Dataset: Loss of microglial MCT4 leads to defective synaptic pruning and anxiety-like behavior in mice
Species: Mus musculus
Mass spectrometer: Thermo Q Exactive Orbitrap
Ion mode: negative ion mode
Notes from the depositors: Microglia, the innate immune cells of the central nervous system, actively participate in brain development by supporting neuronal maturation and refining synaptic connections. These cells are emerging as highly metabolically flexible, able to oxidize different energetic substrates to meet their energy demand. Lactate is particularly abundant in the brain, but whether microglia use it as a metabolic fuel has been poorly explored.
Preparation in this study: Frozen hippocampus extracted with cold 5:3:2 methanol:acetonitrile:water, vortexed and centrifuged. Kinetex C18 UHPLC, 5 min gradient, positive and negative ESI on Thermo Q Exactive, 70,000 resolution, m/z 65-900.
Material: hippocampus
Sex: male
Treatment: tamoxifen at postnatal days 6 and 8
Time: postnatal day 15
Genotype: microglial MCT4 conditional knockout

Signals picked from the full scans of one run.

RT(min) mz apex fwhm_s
0.52 257.993 7.7e4 2
0.52 500.113 5.9e4 1
0.52 462.066 5.8e4 2
0.52 401.050 5.4e4 2
0.52 628.055 3.6e4 2
0.52 276.963 3.4e4 1
0.52 175.997 3.4e4 2
0.52 159.984 2.9e4 3
0.52 376.042 2.9e4 2
0.52 356.057 2.6e4 5
0.52 275.964 2.6e4 2
0.52 244.046 2.3e4 3
0.52 353.004 2.0e4 2
0.52 271.057 2.0e4 3
0.52 360.048 1.4e4 1
0.53 138.969 8.9e4 2
0.53 479.108 8.0e4 2
0.53 274.966 7.5e4 2
0.53 387.035 7.3e4 2
0.53 242.028 7.1e4 2
0.53 478.131 6.6e4 1
0.53 232.939 6.5e4 2
0.53 330.044 5.5e4 2
0.53 256.043 5.2e4 2
0.53 281.045 5.0e4 2
0.53 562.083 4.9e4 1
0.53 275.017 4.7e4 3
0.53 302.099 4.4e4 2
0.53 405.008 4.4e4 2
0.53 289.981 4.0e4 2
0.53 604.069 3.8e4 2
0.53 271.971 3.6e4 2
0.53 205.035 3.4e4 4
0.53 306.939 3.2e4 3
0.53 293.990 3.2e4 2
0.53 587.029 2.9e4 2
0.53 406.006 2.9e4 1
0.53 536.068 2.4e4 2
0.53 291.977 2.1e4 2
0.53 309.039 2.0e4 1
0.53 762.077 1.9e4 1
0.53 108.036 1.8e4 3
0.53 247.057 5.7e4 2
0.53 231.061 5.0e4 2
0.53 290.979 4.8e4 2
0.53 210.028 4.5e4 2
0.53 67.343 4.1e4 2
0.53 98.954 3.0e4 2
0.53 137.039 2.8e4 2
0.53 243.062 2.2e4 2
0.53 152.017 2.1e4 2
0.53 182.995 2.1e4 2
0.53 144.065 1.5e4 1
0.53 204.050 1.4e4 1
0.54 112.039 9.8e4 2
0.54 87.007 8.6e4 2
0.54 421.987 7.5e4 1
0.54 336.050 6.0e4 3
0.54 131.034 5.8e4 2
0.54 184.985 5.8e4 3
0.54 145.049 5.8e4 2
0.54 306.066 5.7e4 3
0.54 99.007 4.8e4 2
0.54 268.916 4.6e4 1
0.54 429.020 4.4e4 3
0.54 317.098 4.2e4 2
0.54 248.934 3.8e4 1
0.54 402.994 3.8e4 2
0.54 533.103 3.5e4 2
0.54 563.113 3.4e4 1
0.54 236.023 3.0e4 2
0.54 333.028 2.8e4 4
0.54 202.071 2.6e4 2
0.55 519.051 9.3e4 1
0.55 111.018 7.4e4 3
0.55 459.031 7.3e4 2
0.55 308.956 6.9e4 2
0.55 243.027 6.6e4 3
0.55 103.002 6.4e4 3
0.55 307.958 6.2e4 2
0.55 202.949 6.0e4 2
0.55 583.057 5.3e4 1
0.55 399.009 4.8e4 1
0.55 278.528 4.6e4 2
0.55 261.037 4.2e4 2
0.55 386.033 3.4e4 3
0.55 306.040 3.0e4 2
0.55 333.528 2.7e4 3
0.55 199.000 6.8e4 3
0.55 382.550 6.8e4 1
0.55 257.006 3.8e4 5
0.55 382.100 3.2e4 1
0.55 302.044 2.1e4 4
0.56 138.979 9.5e4 2
0.56 671.074 8.1e4 2
0.56 387.009 7.5e4 2
0.56 230.990 5.9e4 1
0.56 398.025 5.3e4 1
0.56 197.894 5.3e4 1
0.56 154.974 5.0e4 3
